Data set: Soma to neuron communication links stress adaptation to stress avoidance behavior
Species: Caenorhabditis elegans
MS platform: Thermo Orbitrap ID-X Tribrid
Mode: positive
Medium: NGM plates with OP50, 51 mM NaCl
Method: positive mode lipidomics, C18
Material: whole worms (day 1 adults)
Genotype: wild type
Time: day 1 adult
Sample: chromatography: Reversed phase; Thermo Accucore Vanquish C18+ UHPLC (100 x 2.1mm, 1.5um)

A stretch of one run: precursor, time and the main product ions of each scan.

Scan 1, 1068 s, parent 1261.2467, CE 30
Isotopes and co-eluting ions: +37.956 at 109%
134.8200: 100; 177.1962: 82; 178.5975: 83; 208.5921: 87; 736.3391: 96

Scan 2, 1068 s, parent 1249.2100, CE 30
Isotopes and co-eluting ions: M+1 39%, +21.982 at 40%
236.1844: 51; 250.2538: 100; 251.2552: 85; 885.3823: 54

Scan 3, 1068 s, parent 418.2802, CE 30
74.0962: 87; 88.1121: 100; 97.0649: 48

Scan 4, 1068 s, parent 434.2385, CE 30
74.0963: 31; 88.1118: 100; 132.8509: 30; 156.1891: 34; 240.8334: 28; 345.1258: 30; 384.3747: 30

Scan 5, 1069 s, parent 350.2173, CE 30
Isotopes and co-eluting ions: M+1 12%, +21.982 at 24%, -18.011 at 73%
61.5223: 89; 97.0647: 86; 101.9591: 81; 102.1238: 100; 167.7283: 86

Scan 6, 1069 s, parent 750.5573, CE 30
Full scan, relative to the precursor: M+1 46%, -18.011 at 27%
88.1119: 100; 267.7015: 4; 485.1663: 4

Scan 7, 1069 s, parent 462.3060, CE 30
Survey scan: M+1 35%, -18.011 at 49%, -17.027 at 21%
59.0602: 41; 74.0963: 31; 87.0428: 31; 88.1119: 100; 89.9234: 34; 102.1272: 46; 226.9487: 35; 302.0570: 29; 340.8407: 32; 439.9584: 33

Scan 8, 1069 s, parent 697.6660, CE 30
88.1120: 100; 94.0564: 14; 405.8208: 13; 437.0805: 15

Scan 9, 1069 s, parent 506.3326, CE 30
88.1118: 100; 108.8525: 21; 157.1774: 21; 184.1777: 23; 300.6703: 23

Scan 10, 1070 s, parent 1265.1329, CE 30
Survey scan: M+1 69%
134.6408: 7; 166.4666: 6; 630.5798: 100; 631.5815: 12; 657.5484: 17

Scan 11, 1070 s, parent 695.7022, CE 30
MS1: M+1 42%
88.1119: 100; 168.3935: 4; 250.2540: 5

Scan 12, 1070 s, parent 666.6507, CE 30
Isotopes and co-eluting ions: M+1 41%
102.1276: 99; 240.1558: 85; 270.3274: 92; 409.0789: 100; 524.0126: 97; 567.8331: 87; 577.6457: 100

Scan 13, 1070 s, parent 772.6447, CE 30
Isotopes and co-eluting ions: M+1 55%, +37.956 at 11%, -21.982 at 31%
184.0739: 100; 220.0361: 26; 261.8732: 24; 534.4156: 20; 602.7154: 22

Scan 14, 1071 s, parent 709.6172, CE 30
102.1277: 100; 496.2669: 23; 552.3307: 26; 608.3998: 24; 614.4714: 17

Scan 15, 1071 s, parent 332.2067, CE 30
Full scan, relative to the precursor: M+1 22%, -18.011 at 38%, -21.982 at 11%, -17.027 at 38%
52.4565: 100; 70.5323: 87; 70.9363: 83; 71.8073: 94; 94.3868: 94; 110.3401: 77; 133.9215: 80; 160.5399: 82; 179.9553: 87

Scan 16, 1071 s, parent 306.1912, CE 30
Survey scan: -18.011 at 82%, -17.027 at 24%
55.0300: 100; 82.0209: 81; 97.0646: 97; 108.8950: 85

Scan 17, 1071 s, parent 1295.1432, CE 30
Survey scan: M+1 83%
265.3077: 19; 297.9843: 21; 369.4391: 23; 660.5902: 68; 661.5955: 100

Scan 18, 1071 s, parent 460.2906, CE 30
88.1119: 83; 102.1274: 46; 119.0855: 92; 159.0653: 100; 383.3139: 89

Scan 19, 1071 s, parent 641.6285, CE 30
88.1118: 100; 127.1687: 14; 170.1507: 14; 251.2566: 24; 293.1329: 16; 302.1468: 21; 623.6133: 27

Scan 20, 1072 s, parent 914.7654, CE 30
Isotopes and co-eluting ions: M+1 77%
146.1739: 94; 302.2207: 89; 828.6276: 100

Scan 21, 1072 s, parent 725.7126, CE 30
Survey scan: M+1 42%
77.5751: 26; 88.1123: 100; 88.6252: 24; 112.2171: 24

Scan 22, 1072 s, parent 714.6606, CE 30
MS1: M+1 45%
89.0596: 10; 116.9767: 10; 133.0863: 11; 242.0751: 10; 250.2543: 15; 268.2653: 48; 286.2748: 16; 535.8442: 10; 634.6207: 19; 652.6218: 100

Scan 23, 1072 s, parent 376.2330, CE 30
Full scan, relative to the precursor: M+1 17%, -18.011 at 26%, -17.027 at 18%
72.9755: 35; 88.1120: 100; 123.0803: 36; 164.8339: 36; 256.9359: 35

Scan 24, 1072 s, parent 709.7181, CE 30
102.1279: 63; 195.8190: 32; 495.2681: 66; 496.2680: 100; 552.3278: 55; 553.7303: 35; 607.4086: 34; 608.4007: 56

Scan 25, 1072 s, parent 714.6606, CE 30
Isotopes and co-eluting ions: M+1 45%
97.1010: 100; 111.1172: 51; 125.0572: 34; 129.1653: 40; 268.2620: 43; 293.1817: 36; 652.6266: 62

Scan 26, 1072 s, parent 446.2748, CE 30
59.0603: 30; 69.9268: 18; 88.1119: 100; 102.1277: 36

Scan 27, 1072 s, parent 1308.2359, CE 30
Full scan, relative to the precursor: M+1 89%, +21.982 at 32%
183.9174: 80; 184.4843: 84; 237.3600: 89; 293.3966: 94; 506.3141: 82; 1273.3273: 100

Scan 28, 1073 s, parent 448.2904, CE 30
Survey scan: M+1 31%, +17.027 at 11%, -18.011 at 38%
59.0602: 21; 88.1120: 100; 102.1265: 15; 298.3277: 12

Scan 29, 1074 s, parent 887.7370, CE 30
95.0489: 37; 113.0594: 100; 173.0808: 49; 832.4388: 15

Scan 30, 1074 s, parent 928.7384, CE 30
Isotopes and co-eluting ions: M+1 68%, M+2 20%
101.5968: 76; 138.6940: 81; 152.5054: 100

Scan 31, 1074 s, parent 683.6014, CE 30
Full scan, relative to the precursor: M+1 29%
74.1260: 100; 106.1735: 92; 120.2373: 84

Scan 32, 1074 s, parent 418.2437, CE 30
56.2677: 31; 69.3030: 36; 88.1120: 100; 121.4246: 31; 178.9285: 37; 242.7129: 33; 284.3960: 33

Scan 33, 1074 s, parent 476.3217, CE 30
51.5394: 39; 59.0604: 100; 88.1119: 100; 95.9846: 39

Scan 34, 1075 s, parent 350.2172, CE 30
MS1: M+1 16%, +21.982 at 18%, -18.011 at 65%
118.5859: 72; 128.4386: 70; 136.9332: 69; 173.2420: 87; 255.1542: 100

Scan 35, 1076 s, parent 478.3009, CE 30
88.1118: 100; 102.1277: 2; 215.1203: 2; 451.0628: 2

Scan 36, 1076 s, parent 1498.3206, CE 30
205.6366: 85; 414.4554: 82; 901.5957: 100

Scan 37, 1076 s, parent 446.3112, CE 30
88.1116: 100; 102.1284: 29; 123.9401: 18; 281.1396: 19

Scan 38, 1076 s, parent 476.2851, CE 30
59.0603: 63; 88.1119: 100; 92.9755: 49; 106.8972: 43; 326.9820: 45

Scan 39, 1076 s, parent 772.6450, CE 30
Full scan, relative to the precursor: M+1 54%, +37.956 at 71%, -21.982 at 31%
139.8684: 25; 184.0733: 100; 614.0930: 27; 755.9870: 23

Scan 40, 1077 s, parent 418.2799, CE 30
52.1049: 42; 59.0602: 51; 88.1121: 100; 112.6025: 43

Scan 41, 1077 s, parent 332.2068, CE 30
57.3417: 68; 62.9234: 61; 71.3233: 78; 88.1119: 100; 135.8074: 67

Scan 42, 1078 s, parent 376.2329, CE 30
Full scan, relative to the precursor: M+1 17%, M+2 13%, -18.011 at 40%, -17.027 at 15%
59.0603: 59; 88.1121: 100; 111.9805: 27; 115.9516: 32; 369.7593: 31

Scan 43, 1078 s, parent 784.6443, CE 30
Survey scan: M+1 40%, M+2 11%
97.7003: 31; 112.2239: 25; 134.3857: 28; 184.0735: 100; 365.3044: 40

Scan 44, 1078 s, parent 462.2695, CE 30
59.0601: 53; 74.0967: 32; 88.1118: 100; 97.0646: 30; 102.1277: 87; 458.9734: 27

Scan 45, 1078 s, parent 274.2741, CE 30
59.9502: 9; 108.0097: 10; 113.0597: 12; 239.0936: 10; 239.1266: 22; 274.2754: 100

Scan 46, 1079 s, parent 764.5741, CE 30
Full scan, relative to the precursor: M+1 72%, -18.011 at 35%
102.1276: 100; 170.1245: 5; 379.0194: 6; 694.9081: 5

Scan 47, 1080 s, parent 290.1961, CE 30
95.9010: 28; 101.0594: 33; 169.0860: 100

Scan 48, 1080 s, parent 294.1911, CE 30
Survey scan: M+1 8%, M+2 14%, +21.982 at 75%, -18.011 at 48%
77.7784: 73; 141.0994: 66; 146.3372: 72; 169.2429: 78; 221.1169: 100

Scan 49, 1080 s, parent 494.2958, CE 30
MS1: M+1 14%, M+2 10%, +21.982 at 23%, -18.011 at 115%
59.0603: 77; 102.1279: 100; 321.6526: 44; 390.1270: 36; 457.9844: 36

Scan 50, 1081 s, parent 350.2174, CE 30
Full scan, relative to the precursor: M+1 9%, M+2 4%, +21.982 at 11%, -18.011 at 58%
72.2893: 99; 293.5796: 100

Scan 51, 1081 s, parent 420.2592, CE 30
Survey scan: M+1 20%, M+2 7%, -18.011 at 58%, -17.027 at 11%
59.0602: 100; 66.9217: 49; 74.0966: 74; 88.1119: 98; 115.8919: 54; 286.9903: 59

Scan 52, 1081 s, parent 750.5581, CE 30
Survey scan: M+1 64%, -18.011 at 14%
79.0105: 3; 88.1119: 100; 97.0569: 3; 133.1254: 2

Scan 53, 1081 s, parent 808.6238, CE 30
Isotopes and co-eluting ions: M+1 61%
95.0856: 1; 204.1013: 2; 210.0761: 3; 232.0969: 2; 250.1073: 4; 264.1230: 11; 332.1856: 1; 368.2221: 1; 436.2841: 2; 504.3494: 2; 572.4063: 1; 640.4690: 1; 758.5866: 9; 776.5969: 57; 777.6012: 8; 808.6230: 100

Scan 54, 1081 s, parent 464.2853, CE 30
59.0601: 13; 74.0964: 100; 88.1121: 40; 102.1280: 20

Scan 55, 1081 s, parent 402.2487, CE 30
59.0604: 26; 77.9618: 23; 88.1116: 100; 102.1276: 50

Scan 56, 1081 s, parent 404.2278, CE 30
57.0832: 14; 81.0119: 16; 88.1119: 100; 133.0674: 18

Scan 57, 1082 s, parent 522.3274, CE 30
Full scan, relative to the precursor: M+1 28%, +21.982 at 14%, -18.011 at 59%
59.0604: 41; 62.0155: 26; 88.1119: 100; 99.0441: 37; 102.1276: 29; 136.8643: 26; 219.0872: 28; 223.7727: 34; 297.9648: 25; 401.9755: 27

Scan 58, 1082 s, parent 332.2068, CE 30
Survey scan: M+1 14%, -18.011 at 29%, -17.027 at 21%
63.6256: 54; 88.1119: 100; 245.8271: 56

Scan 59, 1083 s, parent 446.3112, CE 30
69.9188: 17; 88.1118: 100; 102.1274: 24; 312.3237: 19

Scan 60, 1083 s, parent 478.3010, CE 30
59.0605: 4; 88.1119: 100; 362.2578: 2

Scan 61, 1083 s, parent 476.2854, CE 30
59.0603: 35; 85.1005: 30; 88.1119: 100; 97.0648: 34; 102.1285: 34; 122.8726: 30

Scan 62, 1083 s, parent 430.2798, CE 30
57.6184: 18; 88.1118: 100; 102.1274: 36; 104.8070: 17; 288.4197: 17

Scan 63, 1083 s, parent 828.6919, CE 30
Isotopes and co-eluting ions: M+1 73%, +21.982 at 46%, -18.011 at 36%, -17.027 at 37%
95.0853: 19; 184.0734: 100; 238.2537: 25; 250.2518: 29
